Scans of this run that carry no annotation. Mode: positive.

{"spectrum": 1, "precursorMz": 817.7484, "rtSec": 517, "moz": [124.9998, 184.0735, 185.0761, 675.6267, 676.6305, 815.0957], "intensity": [22, 815, 77, 69, 1000, 42]}

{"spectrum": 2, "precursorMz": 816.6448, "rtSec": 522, "moz": [184.0737, 675.6270, 816.6555], "intensity": [210, 958, 1000]}

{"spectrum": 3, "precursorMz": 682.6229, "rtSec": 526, "moz": [239.2361, 265.2531, 381.2987, 383.3157, 409.3312, 411.3462, 423.3438, 437.3634, 549.4876, 563.5060, 577.5175], "intensity": [21, 30, 47, 620, 1000, 84, 21, 29, 131, 34, 871]}

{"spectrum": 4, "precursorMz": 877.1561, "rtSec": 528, "moz": [184.0732, 502.3277, 504.3441, 562.4326, 588.4354, 590.4545, 603.5327, 661.6020, 687.6190, 688.6155, 688.6376, 689.6400, 690.6382, 691.6503, 692.6555, 692.9755, 707.0020, 818.6658, 849.5756, 859.7012, 871.6842, 877.1566], "intensity": [18, 39, 54, 34, 16, 60, 21, 21, 16, 17, 15, 15, 15, 81, 30, 19, 16, 46, 15, 16, 17, 1000]}

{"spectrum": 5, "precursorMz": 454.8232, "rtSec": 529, "moz": [318.2027, 319.1952, 321.2108, 405.2990, 407.3182, 454.8229], "intensity": [24, 1000, 184, 46, 103, 405]}

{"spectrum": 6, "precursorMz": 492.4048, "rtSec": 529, "moz": [60.0830, 100.1118, 102.1284, 149.0232, 251.0493, 307.1127, 321.2117, 334.1742, 363.1739, 379.2914, 391.2913, 411.0945, 419.2292, 441.8158, 475.2914, 492.4038], "intensity": [39, 38, 1000, 64, 47, 125, 127, 40, 409, 34, 44, 45, 253, 80, 385, 542]}

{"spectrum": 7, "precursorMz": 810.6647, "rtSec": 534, "moz": [184.0715, 252.2661, 262.2588, 264.2681, 391.3210, 549.4871, 577.5283, 612.5986, 618.6075, 627.5286, 630.5811, 630.6140, 630.6768, 632.6473, 648.6147, 648.6495, 669.6207, 690.6526, 751.5159, 792.6696, 808.0140], "intensity": [275, 21, 54, 255, 29, 104, 36, 136, 46, 223, 28, 576, 28, 46, 28, 28, 38, 68, 500, 1000, 32]}

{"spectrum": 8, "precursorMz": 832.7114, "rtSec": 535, "moz": [184.0735, 689.6421, 690.6471, 691.6492], "intensity": [44, 100, 170, 1000]}

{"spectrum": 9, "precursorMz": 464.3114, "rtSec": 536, "moz": [84.0833, 292.2988, 310.3116, 341.0188, 343.0146, 390.2804, 390.3085, 429.7447, 431.0831, 434.3315, 446.2970, 447.1194, 464.3114], "intensity": [12, 390, 213, 8, 11, 26, 14, 12, 34, 9, 153, 19, 1000]}

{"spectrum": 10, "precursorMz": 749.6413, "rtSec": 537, "moz": [59.0635, 59.0709, 184.0744, 185.0792, 296.2902, 296.3062, 339.2922, 386.2801, 606.5648, 607.5420, 608.5148, 608.5560, 632.6452, 634.5859, 706.4689, 732.5557, 732.5671], "intensity": [299, 39, 657, 193, 81, 58, 37, 136, 66, 115, 50, 242, 101, 1000, 71, 36, 91]}

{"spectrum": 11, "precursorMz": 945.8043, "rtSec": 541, "moz": [184.0721, 762.6417, 844.6765, 846.6799, 858.6878, 872.6912, 872.7220, 873.7074, 886.6362, 910.7485, 928.7757], "intensity": [100, 23, 186, 26, 1000, 118, 105, 24, 20, 26, 29]}

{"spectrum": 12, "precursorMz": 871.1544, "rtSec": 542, "moz": [124.9996, 184.0732, 185.0782, 846.6896, 867.8917, 868.6729], "intensity": [29, 1000, 47, 41, 21, 30]}

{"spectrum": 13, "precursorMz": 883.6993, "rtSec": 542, "moz": [184.0730, 504.3454, 689.6387, 711.6230, 835.6119, 836.6191, 872.7064, 873.7097, 883.6924], "intensity": [132, 20, 22, 75, 114, 20, 1000, 271, 232]}

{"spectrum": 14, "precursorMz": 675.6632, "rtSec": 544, "moz": [360.3513, 640.6260, 675.6682], "intensity": [204, 1000, 117]}

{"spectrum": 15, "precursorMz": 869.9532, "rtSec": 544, "moz": [184.0725, 185.0749, 587.4610, 613.4761, 664.6376, 686.6058, 711.5995, 711.6314, 807.5609, 807.5958, 810.6017, 835.6157, 844.6697, 844.7131, 845.6646, 845.6937, 851.7507, 858.6855, 859.6899, 866.6566, 866.8948, 867.6622], "intensity": [764, 63, 94, 119, 72, 77, 52, 46, 46, 82, 184, 131, 548, 74, 44, 119, 187, 43, 43, 1000, 97, 192]}

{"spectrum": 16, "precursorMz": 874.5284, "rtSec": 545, "moz": [125.0000, 184.0728, 185.0757, 186.0773, 689.6384, 871.9185], "intensity": [42, 1000, 379, 144, 81, 155]}

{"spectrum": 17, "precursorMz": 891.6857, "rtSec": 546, "moz": [504.3438, 505.3483, 573.4870, 574.4893, 575.5006, 576.5052, 590.4506, 591.4542, 600.5051, 601.5159, 602.5189, 689.6397, 707.4971, 707.9983, 824.5413, 851.5735, 856.7387, 872.7059, 873.7108, 874.7557, 888.8325, 891.6789], "intensity": [113, 13, 31, 57, 23, 51, 116, 16, 17, 23, 61, 50, 45, 22, 23, 16, 247, 43, 13, 36, 11, 1000]}

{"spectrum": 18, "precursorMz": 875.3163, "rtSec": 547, "moz": [125.0001, 184.0733, 185.0762, 186.0776, 690.6462, 872.7067, 872.9172], "intensity": [34, 1000, 311, 161, 72, 37, 54]}

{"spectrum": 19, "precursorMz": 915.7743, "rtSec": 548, "moz": [597.4849, 598.4916, 599.5039, 600.4957, 601.5208, 602.5216, 604.5457, 614.5300, 615.4988, 616.5011, 617.5079, 618.5143, 862.7394, 880.7467, 898.7593, 899.6710, 915.7839], "intensity": [31, 53, 22, 46, 131, 210, 43, 19, 67, 157, 78, 130, 31, 654, 44, 28, 1000]}

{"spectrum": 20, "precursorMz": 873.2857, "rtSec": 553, "moz": [86.0981, 125.0003, 184.0734, 185.0759, 608.4617, 869.9118, 870.9225], "intensity": [21, 59, 1000, 131, 24, 36, 74]}

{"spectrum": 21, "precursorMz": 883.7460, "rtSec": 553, "moz": [184.0727, 504.3429, 689.6413, 711.6219, 835.6099, 872.7057, 873.7086], "intensity": [133, 20, 29, 85, 153, 1000, 256]}

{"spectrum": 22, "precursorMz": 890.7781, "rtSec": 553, "moz": [261.2196, 573.4848, 575.5011, 577.5131, 591.4886, 599.4976, 601.5159, 603.5342, 617.5089, 619.5169, 837.7292, 855.7374, 873.7509, 890.7744], "intensity": [31, 328, 240, 149, 43, 243, 324, 86, 36, 23, 73, 1000, 99, 629]}

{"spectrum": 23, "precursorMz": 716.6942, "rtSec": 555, "moz": [59.0640, 88.1134, 155.0074, 184.0762, 293.2817, 339.2856, 339.3218, 356.9849, 378.2769, 378.2900, 431.2958, 432.3282, 575.4798, 575.5132, 575.5338, 575.5528, 601.5146, 606.5639, 609.2643, 699.4934, 714.2708, 716.6923], "intensity": [194, 49, 29, 30, 40, 200, 43, 36, 176, 101, 29, 29, 87, 202, 57, 45, 760, 35, 93, 75, 88, 1000]}

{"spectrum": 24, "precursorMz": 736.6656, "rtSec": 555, "moz": [184.0732, 265.2535, 409.3307, 435.3450, 437.3617, 439.3778, 463.3768, 465.3942, 491.4074, 519.4413, 521.4583, 547.4661, 549.4894, 575.5019, 603.5322, 617.5475, 631.5652, 637.6668, 701.5729, 719.6070], "intensity": [25, 29, 197, 95, 1000, 222, 205, 46, 28, 22, 26, 33, 47, 238, 619, 30, 197, 24, 44, 64]}

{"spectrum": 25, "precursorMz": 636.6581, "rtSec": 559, "moz": [268.3004, 286.3052, 337.2820, 368.3901, 521.4681, 618.5807, 618.6525, 619.6381, 636.6644], "intensity": [205, 43, 7, 109, 6, 18, 261, 24, 1000]}

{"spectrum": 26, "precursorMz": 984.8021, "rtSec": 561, "moz": [88.1117, 239.2378, 265.2539, 285.2426, 311.2572, 313.2744, 373.2630, 391.2832, 399.2763, 401.2915, 409.2938, 427.3053, 429.3216, 521.4583, 523.4716, 541.4895, 549.4887, 551.5042, 897.7345, 926.7511, 984.8090], "intensity": [8, 6, 12, 63, 23, 101, 10, 7, 8, 18, 19, 32, 7, 10, 143, 11, 64, 36, 5, 7, 1000]}

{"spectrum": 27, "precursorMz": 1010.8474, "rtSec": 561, "moz": [264.2671, 265.2537, 285.2411, 311.2591, 313.2741, 337.2746, 339.2920, 409.2936, 427.3067, 549.4864, 567.4972, 574.5543, 575.5038, 577.5182, 584.5634, 592.5652, 594.5803, 610.5759, 612.5923, 620.5945, 638.6085, 992.8463], "intensity": [44, 36, 51, 146, 227, 34, 83, 58, 115, 483, 51, 143, 63, 57, 72, 232, 64, 136, 119, 61, 41, 1000]}

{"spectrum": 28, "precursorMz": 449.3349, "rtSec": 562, "moz": [59.0637, 321.2088, 431.2794, 449.3404], "intensity": [730, 33, 62, 1000]}

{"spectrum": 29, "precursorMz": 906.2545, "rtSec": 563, "moz": [221.0872, 281.0501, 341.0215, 355.0689, 429.0876, 589.5132, 590.4512, 603.5200, 603.5432, 604.5207, 633.5133, 847.5974, 847.6588, 847.6943, 870.7504, 870.7902, 871.7750, 872.7162, 889.6989, 889.7802, 894.7050, 906.2523], "intensity": [39, 46, 53, 109, 132, 19, 34, 24, 33, 23, 19, 20, 17, 48, 60, 38, 59, 27, 27, 17, 38, 1000]}

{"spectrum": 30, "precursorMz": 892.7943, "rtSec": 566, "moz": [263.2380, 313.2739, 339.2913, 573.4855, 575.5022, 576.5054, 577.5174, 592.4993, 593.5077, 601.5178, 603.5323, 605.5395, 618.5160, 619.5221, 709.6104, 833.6008, 839.7472, 857.7560, 874.7744, 875.7582, 892.7872], "intensity": [22, 23, 29, 109, 843, 21, 675, 42, 72, 774, 575, 41, 34, 79, 62, 94, 76, 1000, 20, 247, 818]}

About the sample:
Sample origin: Mus musculus
This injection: material: sciatic nerve; genotype: db/db; enos background: +/+; health: diabetic
Study: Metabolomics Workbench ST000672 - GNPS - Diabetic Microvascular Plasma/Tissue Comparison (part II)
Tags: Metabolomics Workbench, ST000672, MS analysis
